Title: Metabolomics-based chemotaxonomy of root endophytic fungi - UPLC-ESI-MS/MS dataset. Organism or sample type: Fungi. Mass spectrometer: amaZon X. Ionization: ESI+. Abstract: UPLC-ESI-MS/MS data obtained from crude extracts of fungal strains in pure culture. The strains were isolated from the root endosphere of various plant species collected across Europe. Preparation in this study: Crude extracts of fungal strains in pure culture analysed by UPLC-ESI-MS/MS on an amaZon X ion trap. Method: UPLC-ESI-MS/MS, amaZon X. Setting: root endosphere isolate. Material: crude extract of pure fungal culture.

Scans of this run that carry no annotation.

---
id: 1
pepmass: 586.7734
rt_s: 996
peaks:
  371.066: 82
  474.180: 697
  475.192: 349
  530.261: 1000
  531.241: 296
  532.354: 22

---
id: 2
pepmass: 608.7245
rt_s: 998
peaks:
  198.960: 255
  247.928: 188
  255.053: 245
  268.865: 364
  284.833: 117
  309.181: 223
  351.176: 324
  354.984: 891
  434.202: 732
  437.303: 381
  441.116: 279
  454.148: 163
  467.209: 501
  479.184: 127
  496.335: 141
  527.022: 208
  539.334: 137
  561.304: 147
  563.241: 249
  563.467: 226
  573.272: 141
  589.250: 141
  590.282: 153
  590.560: 124
  591.584: 255
  592.397: 191
  606.341: 1000
  606.807: 234

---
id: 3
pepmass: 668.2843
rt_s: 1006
peaks:
  195.928: 85
  218.959: 104
  243.928: 163
  271.053: 65
  360.959: 82
  419.022: 169
  427.272: 96
  455.212: 241
  457.209: 142
  462.772: 156
  497.042: 173
  512.211: 194
  531.303: 128
  536.815: 77
  547.210: 71
  566.194: 135
  583.928: 104
  586.339: 192
  587.420: 1000
  588.210: 94
  597.990: 80
  598.806: 105
  600.803: 114
  621.370: 264
  622.272: 291
  625.522: 78
  648.678: 113
  649.241: 83

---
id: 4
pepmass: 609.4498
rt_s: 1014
peaks:
  233.022: 143
  270.115: 156
  316.865: 125
  324.178: 256
  354.913: 1000
  382.158: 153
  390.803: 227
  399.185: 231
  416.022: 171
  425.053: 204
  432.990: 122
  434.241: 200
  435.170: 202
  463.018: 150
  464.022: 232
  481.053: 123
  481.772: 207
  495.022: 154
  503.303: 140
  517.085: 120
  525.210: 342
  545.243: 163
  552.078: 152
  563.604: 207
  572.241: 194
  589.366: 484
  591.256: 310
  607.305: 214

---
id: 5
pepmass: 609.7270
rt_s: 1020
peaks:
  222.959: 252
  256.085: 233
  257.147: 370
  262.116: 256
  308.150: 208
  337.053: 239
  354.826: 1000
  355.084: 173
  355.866: 237
  368.277: 307
  422.242: 180
  435.119: 220
  478.994: 446
  488.398: 285
  492.053: 314
  495.083: 254
  498.297: 264
  525.279: 205
  536.179: 250
  540.866: 366
  547.186: 228
  550.991: 302
  552.120: 422
  578.772: 322
  591.364: 206
  592.210: 203
  607.409: 771
  607.593: 230

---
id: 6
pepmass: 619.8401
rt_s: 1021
peaks:
  227.074: 365
  236.959: 416
  239.109: 312
  241.183: 697
  253.179: 487
  283.187: 719
  335.023: 684
  346.990: 344
  364.241: 322
  417.990: 361
  438.046: 314
  456.381: 396
  456.960: 366
  457.254: 1000
  458.194: 788
  530.088: 520
  536.523: 408
  543.867: 579
  559.347: 288
  573.179: 305
  575.103: 309
  578.287: 393
  599.335: 326
  599.868: 520
  601.400: 364
  603.429: 327
  604.285: 505
  604.530: 383

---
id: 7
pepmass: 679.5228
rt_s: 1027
peaks:
  222.959: 348
  283.007: 265
  283.244: 365
  290.978: 300
  336.996: 291
  367.209: 431
  386.240: 277
  400.335: 309
  409.241: 263
  425.151: 458
  426.212: 370
  491.116: 254
  507.119: 387
  536.178: 506
  537.482: 302
  539.276: 291
  550.838: 245
  553.231: 461
  563.256: 264
  594.148: 326
  595.257: 657
  602.522: 294
  608.178: 382
  632.990: 351
  660.223: 288
  661.212: 1000
  663.334: 473
  677.548: 509

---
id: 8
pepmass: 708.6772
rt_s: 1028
peaks:
  269.149: 58
  283.076: 39
  374.957: 24
  377.183: 250
  378.145: 86
  393.172: 107
  551.147: 67
  551.515: 47
  552.151: 49
  565.473: 59
  566.274: 23
  607.324: 461
  608.238: 232
  608.402: 61
  609.016: 25
  662.336: 30
  663.443: 1000
  664.418: 352
  677.522: 29
  691.336: 20
  693.238: 22
  706.502: 56

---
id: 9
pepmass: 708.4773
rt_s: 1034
peaks:
  251.172: 40
  256.179: 55
  269.084: 30
  377.158: 478
  378.261: 55
  393.060: 81
  393.234: 36
  412.114: 30
  498.022: 35
  550.272: 37
  551.281: 96
  552.290: 132
  563.442: 40
  565.504: 72
  570.928: 37
  607.334: 420
  607.749: 63
  608.316: 252
  653.211: 41
  655.617: 32
  663.406: 1000
  663.903: 30
  664.354: 246
  664.706: 37
  669.087: 37
  673.496: 49
  688.450: 111
  693.438: 43

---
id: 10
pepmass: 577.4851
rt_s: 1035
peaks:
  241.959: 222
  255.057: 529
  269.116: 214
  270.037: 490
  313.136: 278
  320.900: 228
  323.306: 221
  368.116: 235
  372.272: 299
  377.087: 205
  394.022: 220
  418.338: 200
  441.123: 218
  447.123: 336
  461.147: 463
  462.146: 209
  521.398: 384
  531.273: 483
  535.890: 385
  539.428: 270
  540.241: 291
  559.060: 346
  559.243: 946
  559.395: 232
  560.437: 241
  567.584: 434
  575.160: 568
  575.467: 1000

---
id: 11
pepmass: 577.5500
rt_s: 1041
peaks:
  190.053: 133
  232.991: 231
  237.038: 355
  263.086: 631
  265.107: 399
  265.975: 205
  269.179: 221
  313.053: 180
  319.114: 210
  325.804: 350
  332.116: 192
  360.898: 260
  380.928: 180
  391.683: 156
  418.992: 159
  447.034: 196
  457.147: 189
  493.751: 182
  497.022: 500
  535.168: 289
  550.029: 185
  555.904: 209
  559.137: 236
  560.247: 149
  561.429: 146
  567.617: 158
  574.615: 166
  575.342: 1000

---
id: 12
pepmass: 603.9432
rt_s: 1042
peaks:
  187.022: 75
  227.072: 80
  263.078: 107
  265.178: 168
  271.865: 99
  285.116: 73
  295.967: 73
  319.094: 250
  337.196: 113
  339.959: 64
  356.180: 66
  368.335: 111
  404.366: 122
  431.178: 81
  483.221: 1000
  521.745: 89
  523.133: 254
  535.475: 101
  558.028: 123
  560.286: 114
  566.567: 101
  581.477: 457
  583.647: 72
  583.994: 176
  584.741: 183
  585.179: 302
  586.271: 202
  586.557: 235

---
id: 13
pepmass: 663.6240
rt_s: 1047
peaks:
  229.991: 66
  352.992: 65
  381.043: 72
  393.178: 42
  495.083: 315
  496.085: 71
  523.388: 660
  549.227: 83
  551.231: 1000
  552.191: 187
  563.428: 31
  579.147: 38
  580.962: 69
  581.237: 127
  584.393: 48
  600.043: 61
  603.303: 34
  607.331: 822
  608.256: 135
  608.930: 45
  617.436: 44
  617.822: 66
  618.397: 49
  619.772: 53
  621.960: 49
  623.112: 32
  643.741: 40
  645.553: 43

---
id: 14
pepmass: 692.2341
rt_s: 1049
peaks:
  333.147: 21
  392.084: 20
  393.085: 34
  549.083: 31
  549.418: 414
  549.939: 31
  550.418: 202
  551.427: 1000
  552.387: 97
  571.306: 74
  572.418: 40
  644.309: 29
  647.324: 26
  672.985: 26
  674.152: 41

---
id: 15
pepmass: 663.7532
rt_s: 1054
peaks:
  284.928: 28
  335.897: 22
  363.115: 24
  422.303: 21
  440.209: 51
  495.082: 351
  496.186: 162
  523.325: 534
  523.501: 59
  544.553: 33
  549.141: 85
  551.214: 1000
  551.870: 73
  552.206: 366
  554.616: 55
  563.308: 46
  583.662: 26
  601.303: 22
  603.303: 32
  607.356: 941
  607.885: 23
  608.383: 223
  609.428: 21
  639.490: 24
  644.597: 65
  647.399: 53
  660.804: 38

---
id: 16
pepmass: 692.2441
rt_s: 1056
peaks:
  282.116: 21
  284.240: 25
  296.148: 23
  312.991: 34
  392.991: 33
  447.928: 25
  495.272: 20
  549.429: 671
  550.183: 69
  550.403: 181
  551.407: 1000
  552.346: 177
  571.283: 33
  571.539: 25
  572.272: 35
  575.484: 85
  593.554: 34
  595.678: 26
  611.392: 37
  612.161: 71
  643.938: 21
  647.115: 24
  666.898: 28

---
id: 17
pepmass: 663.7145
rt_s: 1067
peaks:
  215.116: 30
  326.991: 31
  335.955: 26
  337.960: 22
  383.241: 41
  405.053: 33
  438.990: 23
  495.127: 260
  496.189: 156
  523.339: 90
  527.716: 25
  543.264: 59
  550.813: 72
  551.229: 871
  552.209: 335
  569.742: 36
  600.209: 31
  606.906: 22
  607.321: 1000
  608.366: 261
  622.678: 34
  644.208: 28
  647.411: 121

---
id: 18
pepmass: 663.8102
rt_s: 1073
peaks:
  309.053: 41
  336.115: 48
  495.161: 276
  495.921: 60
  496.244: 98
  522.772: 36
  523.333: 207
  544.303: 35
  549.148: 68
  551.210: 693
  552.107: 149
  552.244: 43
  604.339: 35
  606.465: 46
  607.288: 1000
  607.488: 130
  608.394: 228
  615.671: 52
  617.574: 44
  638.803: 35
  639.977: 35
  640.529: 45
  644.522: 40
  645.178: 34
  646.689: 47
  647.350: 68
  648.210: 33
  653.147: 34

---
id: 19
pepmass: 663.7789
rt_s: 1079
peaks:
  333.930: 58
  374.051: 38
  419.305: 35
  495.092: 236
  496.124: 115
  512.553: 29
  513.023: 21
  523.154: 32
  523.331: 25
  550.775: 29
  551.215: 528
  551.805: 38
  552.286: 197
  562.583: 51
  607.317: 1000
  608.301: 164
  616.181: 21
  639.303: 24
  640.143: 30
  645.724: 34
  647.362: 73
  654.679: 55
  659.562: 40

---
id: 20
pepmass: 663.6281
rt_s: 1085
peaks:
  336.147: 51
  388.022: 29
  462.679: 29
  475.709: 51
  490.209: 49
  493.054: 40
  495.182: 467
  496.176: 293
  500.679: 60
  530.118: 29
  544.084: 35
  549.118: 77
  550.607: 36
  551.204: 1000
  552.267: 393
  576.116: 42
  581.220: 38
  583.272: 105
  605.178: 40
  607.323: 972
  608.343: 353
  615.911: 83
  620.272: 30
  628.365: 34
  634.116: 28
  647.435: 116
  649.308: 60
  653.616: 49

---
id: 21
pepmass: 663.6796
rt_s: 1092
peaks:
  217.928: 24
  308.003: 30
  333.115: 30
  407.428: 35
  418.866: 26
  451.885: 26
  474.989: 37
  492.677: 55
  495.144: 258
  496.134: 103
  509.834: 26
  523.302: 31
  523.537: 84
  551.233: 1000
  552.183: 185
  562.366: 36
  576.053: 22
  606.698: 41
  607.312: 878
  608.313: 358
  616.897: 35
  618.803: 45
  631.668: 69
  635.948: 33
  645.221: 26
  645.618: 46
  647.480: 66
  656.928: 45

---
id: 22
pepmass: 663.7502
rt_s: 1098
peaks:
  301.709: 22
  353.807: 36
  404.959: 34
  450.116: 64
  486.523: 74
  491.803: 56
  492.088: 33
  495.220: 227
  495.594: 61
  496.077: 125
  517.146: 22
  524.836: 46
  529.928: 37
  549.147: 53
  551.218: 1000
  552.229: 409
  564.740: 24
  590.367: 76
  602.710: 34
  607.345: 868
  607.847: 27
  608.269: 327
  616.085: 33
  617.835: 44
  636.272: 30
  641.115: 81
  642.494: 57
  647.425: 70

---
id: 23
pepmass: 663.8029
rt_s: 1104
peaks:
  230.022: 38
  334.147: 21
  338.147: 29
  380.209: 26
  472.709: 59
  485.303: 23
  493.306: 37
  495.166: 223
  495.897: 38
  496.172: 123
  551.266: 712
  552.194: 207
  552.408: 24
  599.335: 28
  607.328: 1000
  608.332: 423
  617.929: 68
  622.865: 27
  647.473: 92
  652.897: 30
  656.491: 27
  661.711: 35

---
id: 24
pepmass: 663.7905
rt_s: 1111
peaks:
  196.928: 35
  311.115: 36
  313.897: 76
  333.931: 32
  349.679: 73
  433.834: 48
  472.867: 42
  493.330: 52
  493.991: 44
  495.106: 155
  496.144: 90
  507.245: 58
  511.429: 39
  546.741: 51
  550.335: 52
  551.198: 566
  552.199: 301
  562.961: 42
  570.398: 58
  594.397: 35
  603.555: 42
  607.329: 1000
  608.452: 166
  635.678: 64
  638.897: 42
  639.524: 55
  647.357: 63
  649.304: 45

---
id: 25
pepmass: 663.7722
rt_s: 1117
peaks:
  337.069: 101
  381.741: 39
  445.991: 61
  489.522: 36
  492.459: 37
  493.756: 55
  494.493: 51
  495.125: 272
  495.260: 83
  496.152: 319
  497.523: 38
  543.772: 51
  551.187: 896
  551.669: 36
  552.152: 312
  554.178: 73
  573.834: 49
  600.709: 45
  604.584: 27
  607.277: 1000
  608.310: 464
  616.928: 63
  631.679: 41
  642.084: 25
  643.209: 58
  645.334: 40
  646.334: 83
  647.428: 122

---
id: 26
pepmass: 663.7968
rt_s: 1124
peaks:
  263.960: 63
  367.250: 109
  432.208: 38
  438.959: 38
  489.168: 75
  491.091: 56
  495.099: 328
  495.866: 42
  496.129: 121
  496.327: 63
  498.775: 43
  514.334: 42
  521.272: 59
  551.199: 1000
  551.720: 36
  552.012: 62
  552.239: 283
  571.711: 51
  590.210: 46
  604.334: 43
  607.365: 906
  608.365: 207
  608.646: 132
  617.897: 51
  622.147: 40
  644.303: 46
  647.316: 49
  659.085: 30

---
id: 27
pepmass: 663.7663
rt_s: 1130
peaks:
  237.894: 20
  333.928: 39
  334.928: 34
  471.490: 29
  488.972: 22
  494.398: 127
  495.177: 406
  495.487: 77
  496.230: 182
  503.398: 65
  520.428: 60
  549.238: 67
  551.287: 1000
  552.270: 176
  552.687: 25
  589.866: 42
  593.647: 61
  604.522: 49
  607.377: 865
  608.305: 324
  608.943: 44
  635.366: 21
  647.505: 70
  663.772: 30

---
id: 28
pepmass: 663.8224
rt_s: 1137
peaks:
  335.930: 51
  387.835: 88
  406.084: 43
  439.996: 61
  494.741: 43
  495.201: 180
  496.113: 243
  523.837: 225
  532.990: 48
  549.312: 160
  551.168: 1000
  551.385: 294
  552.130: 449
  552.284: 81
  599.584: 109
  607.290: 948
  607.507: 152
  608.013: 85
  608.289: 528
  608.897: 135
  615.849: 60
  636.991: 65
  637.522: 46
  642.803: 49
  645.002: 124
  647.373: 57
  647.685: 37
  648.326: 41

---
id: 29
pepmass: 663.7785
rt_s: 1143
peaks:
  474.053: 26
  495.145: 477
  495.475: 41
  496.152: 175
  551.175: 464
  551.338: 113
  551.760: 49
  552.149: 247
  552.393: 167
  606.804: 42
  607.370: 1000
  608.336: 169
  608.454: 33

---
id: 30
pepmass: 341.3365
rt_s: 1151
peaks:
  107.022: 347
  109.136: 530
  110.032: 53
  111.141: 73
  123.083: 1000
  125.165: 81
  126.843: 172
  135.052: 234
  137.111: 327
  149.146: 108
  150.979: 373
  163.017: 84
  192.022: 665
  249.146: 152
  264.928: 382
  267.053: 146
  283.122: 724

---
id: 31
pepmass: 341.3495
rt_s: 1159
peaks:
  109.048: 890
  110.053: 420
  117.021: 92
  122.896: 131
  123.091: 67
  131.083: 87
  151.053: 382
  179.116: 365
  195.105: 32
  205.091: 1000
  249.240: 242
  255.021: 71
  267.239: 103
  285.015: 860
  313.209: 246
